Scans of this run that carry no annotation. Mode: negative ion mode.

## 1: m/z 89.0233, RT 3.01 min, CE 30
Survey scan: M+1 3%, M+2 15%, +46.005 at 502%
strong (>30%): 89.0233
weak (<5%): 87.0076 85.8857 71.0127

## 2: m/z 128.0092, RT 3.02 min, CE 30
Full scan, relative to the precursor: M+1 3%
strong (>30%): 128.0091
medium (5-30%): 85.0033
weak (<5%): 106.9015 103.8892 79.9561 59.9870 53.0690

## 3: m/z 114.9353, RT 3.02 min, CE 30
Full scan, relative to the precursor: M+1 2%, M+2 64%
strong (>30%): 114.9354
weak (<5%): 97.9304 71.0492

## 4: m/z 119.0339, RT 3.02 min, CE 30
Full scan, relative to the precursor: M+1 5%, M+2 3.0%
strong (>30%): 79.9563
medium (5-30%): 104.8365 98.8074 94.0290 82.8176 79.3892 69.6088 61.9873 52.6171

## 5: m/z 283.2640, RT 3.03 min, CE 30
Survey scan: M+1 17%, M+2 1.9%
strong (>30%): 283.2641
weak (<5%): 283.1105

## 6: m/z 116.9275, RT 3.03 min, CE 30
strong (>30%): 116.9276
medium (5-30%): 99.9247
weak (<5%): 73.0284 71.0491 59.0127

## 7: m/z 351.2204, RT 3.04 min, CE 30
strong (>30%): 351.2177 255.2327
medium (5-30%): 332.8441 292.8920 274.8815 269.2127 96.9591
weak (<5%): 269.2489 194.9388 61.9873

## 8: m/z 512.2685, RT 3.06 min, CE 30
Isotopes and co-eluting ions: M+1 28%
strong (>30%): 512.2684

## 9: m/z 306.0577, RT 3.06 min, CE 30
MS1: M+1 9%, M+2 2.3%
strong (>30%): 61.9873

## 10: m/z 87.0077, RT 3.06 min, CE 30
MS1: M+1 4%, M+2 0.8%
strong (>30%): 87.0077
medium (5-30%): 59.0128
weak (<5%): 77.0251 62.9479 60.9932

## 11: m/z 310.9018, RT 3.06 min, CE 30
strong (>30%): 292.8914 274.8808

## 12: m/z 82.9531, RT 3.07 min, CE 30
strong (>30%): 82.9531
weak (<5%): 66.9581

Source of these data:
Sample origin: Mus musculus
Mass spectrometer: Thermo Q Exactive HF-X Orbitrap
Run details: genotype: wild type; method: HILIC negative mode; treatment: fed (control); extract: acetonitrile/methanol/water 4/4/2; material: Liver
Data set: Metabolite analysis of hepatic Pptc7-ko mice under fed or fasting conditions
